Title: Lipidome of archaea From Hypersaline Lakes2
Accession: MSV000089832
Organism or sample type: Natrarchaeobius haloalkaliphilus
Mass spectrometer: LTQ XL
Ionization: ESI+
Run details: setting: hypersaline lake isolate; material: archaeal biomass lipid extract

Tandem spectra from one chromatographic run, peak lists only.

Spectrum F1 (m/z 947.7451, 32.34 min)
357.325 | 999
723.479 | 841
859.664 | 635
441.297 | 628
353.223 | 562
313.352 | 551
265.269 | 503
309.313 | 485
903.480 | 402
485.341 | 389

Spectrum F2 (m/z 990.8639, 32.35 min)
973.748 | 999
974.773 | 523
971.631 | 138
972.821 | 92
723.570 | 57
309.289 | 49
353.370 | 46
397.329 | 40
441.251 | 39
265.212 | 38

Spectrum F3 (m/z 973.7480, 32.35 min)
723.415 | 999
885.543 | 694
309.373 | 659
929.592 | 593
529.481 | 584
383.347 | 577
265.222 | 572
353.241 | 495
441.339 | 448
485.326 | 405

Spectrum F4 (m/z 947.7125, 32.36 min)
723.533 | 999
357.365 | 726
903.640 | 699
353.406 | 624
859.688 | 608
904.748 | 510
265.213 | 500
309.255 | 445
397.386 | 424
485.476 | 410

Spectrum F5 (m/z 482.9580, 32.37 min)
362.405 | 999
370.736 | 379
341.964 | 182
474.567 | 178
221.282 | 176
371.457 | 172
265.156 | 89
313.293 | 86
273.803 | 80
243.181 | 76

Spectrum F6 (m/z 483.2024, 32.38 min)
370.973 | 999
384.255 | 355
221.231 | 336
342.095 | 322
474.310 | 301
265.235 | 189
357.238 | 155
133.133 | 150
475.015 | 145
177.113 | 139

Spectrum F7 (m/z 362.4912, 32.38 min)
221.186 | 999
177.221 | 504
199.163 | 411
133.163 | 287
243.080 | 281
265.314 | 274
221.911 | 188
89.084 | 157
155.117 | 153
199.809 | 112

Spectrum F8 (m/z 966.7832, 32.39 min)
947.693 | 999
948.721 | 487
949.701 | 145
357.308 | 50
309.315 | 39
313.249 | 37
353.242 | 35
265.274 | 34
723.481 | 34
397.387 | 33

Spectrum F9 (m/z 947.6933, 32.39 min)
357.276 | 999
723.581 | 837
313.308 | 700
265.236 | 678
859.703 | 677
309.306 | 599
529.334 | 590
903.699 | 551
353.385 | 505
397.341 | 493

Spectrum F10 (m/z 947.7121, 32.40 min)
357.255 | 999
723.525 | 736
397.341 | 584
265.293 | 579
903.650 | 567
859.701 | 552
309.237 | 459
353.354 | 432
441.357 | 354
529.293 | 349

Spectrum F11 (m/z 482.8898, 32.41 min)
370.944 | 999
221.210 | 255
474.322 | 230
341.822 | 203
265.260 | 177
243.250 | 150
177.117 | 122
313.338 | 120
319.841 | 117
357.278 | 115

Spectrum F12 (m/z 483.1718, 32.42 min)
370.946 | 999
221.249 | 361
474.353 | 318
384.271 | 318
341.766 | 265
229.799 | 238
273.797 | 178
177.189 | 159
461.179 | 157
133.171 | 154

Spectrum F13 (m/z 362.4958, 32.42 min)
221.241 | 999
177.170 | 394
133.087 | 300
243.110 | 299
265.186 | 224
243.913 | 66
340.182 | 66
341.067 | 65
319.738 | 65
309.198 | 44

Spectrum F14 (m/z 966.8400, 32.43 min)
947.718 | 999
948.743 | 521
949.704 | 135
357.234 | 62
313.264 | 50
309.188 | 41
265.201 | 38
397.294 | 37
441.281 | 37
485.453 | 36

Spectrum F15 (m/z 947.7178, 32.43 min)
357.241 | 999
723.562 | 861
859.673 | 658
903.731 | 598
265.148 | 560
353.282 | 556
309.312 | 423
397.308 | 393
441.384 | 374
221.246 | 319

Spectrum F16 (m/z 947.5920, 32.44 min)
723.473 | 999
357.394 | 929
309.382 | 797
859.657 | 729
313.296 | 696
903.616 | 644
353.255 | 564
265.299 | 543
397.353 | 538
441.364 | 529

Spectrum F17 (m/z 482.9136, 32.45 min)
370.953 | 999
221.208 | 389
341.977 | 299
474.300 | 222
265.298 | 208
273.752 | 168
243.290 | 164
313.295 | 159
357.303 | 157
363.652 | 145

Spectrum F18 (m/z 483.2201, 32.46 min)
370.986 | 999
474.505 | 471
221.269 | 388
341.859 | 304
384.301 | 268
243.301 | 185
265.272 | 184
133.165 | 180
273.789 | 155
177.164 | 154

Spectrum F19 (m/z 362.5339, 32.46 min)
221.243 | 999
243.253 | 535
199.227 | 430
177.116 | 420
265.194 | 275
133.109 | 260
318.359 | 173
340.247 | 130
155.007 | 75
319.344 | 73

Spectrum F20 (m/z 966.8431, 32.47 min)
947.726 | 999
948.684 | 470
949.636 | 137
357.240 | 58
353.291 | 48
265.276 | 42
313.272 | 41
309.287 | 39
397.223 | 36
723.527 | 35

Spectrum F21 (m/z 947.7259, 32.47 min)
357.165 | 999
723.535 | 965
903.677 | 823
313.281 | 783
265.292 | 637
309.170 | 581
859.678 | 565
353.365 | 476
397.305 | 461
441.393 | 460

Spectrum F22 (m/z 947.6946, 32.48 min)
357.337 | 999
723.637 | 827
903.706 | 664
353.195 | 648
309.372 | 598
265.172 | 590
859.781 | 507
313.310 | 495
485.351 | 465
529.413 | 397

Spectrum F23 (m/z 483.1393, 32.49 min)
362.424 | 999
370.788 | 419
474.454 | 205
221.239 | 190
229.788 | 162
341.931 | 160
357.343 | 109
251.732 | 100
133.161 | 100
265.307 | 93

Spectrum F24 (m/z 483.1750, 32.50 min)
370.778 | 999
474.508 | 506
371.426 | 492
341.900 | 436
221.272 | 395
229.775 | 343
384.388 | 335
243.285 | 243
313.338 | 231
357.375 | 225

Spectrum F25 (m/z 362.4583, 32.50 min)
221.200 | 999
177.214 | 422
243.120 | 387
265.190 | 294
133.143 | 272
221.911 | 243
243.750 | 153
155.069 | 144
89.083 | 142
340.377 | 118

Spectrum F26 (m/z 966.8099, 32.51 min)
947.792 | 999
948.717 | 481
949.695 | 157
357.398 | 52
313.360 | 51
309.264 | 48
353.209 | 42
265.309 | 34
723.487 | 34
397.282 | 31

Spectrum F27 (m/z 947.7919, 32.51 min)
357.293 | 999
723.466 | 904
313.198 | 780
353.202 | 720
903.691 | 664
485.341 | 621
859.516 | 531
265.247 | 530
309.349 | 530
441.344 | 511

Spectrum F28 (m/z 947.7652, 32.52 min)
723.507 | 999
357.372 | 829
397.321 | 647
313.353 | 634
859.816 | 602
353.224 | 579
309.286 | 552
221.171 | 510
441.333 | 488
265.207 | 471

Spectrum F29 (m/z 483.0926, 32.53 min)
362.216 | 999
370.970 | 741
362.946 | 313
474.435 | 288
221.263 | 287
341.963 | 260
229.784 | 200
265.269 | 148
251.785 | 137
243.212 | 134

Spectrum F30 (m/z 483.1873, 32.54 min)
362.444 | 999
371.001 | 585
474.341 | 192
221.240 | 189
341.899 | 173
384.265 | 131
265.182 | 113
273.824 | 105
243.218 | 101
251.747 | 96
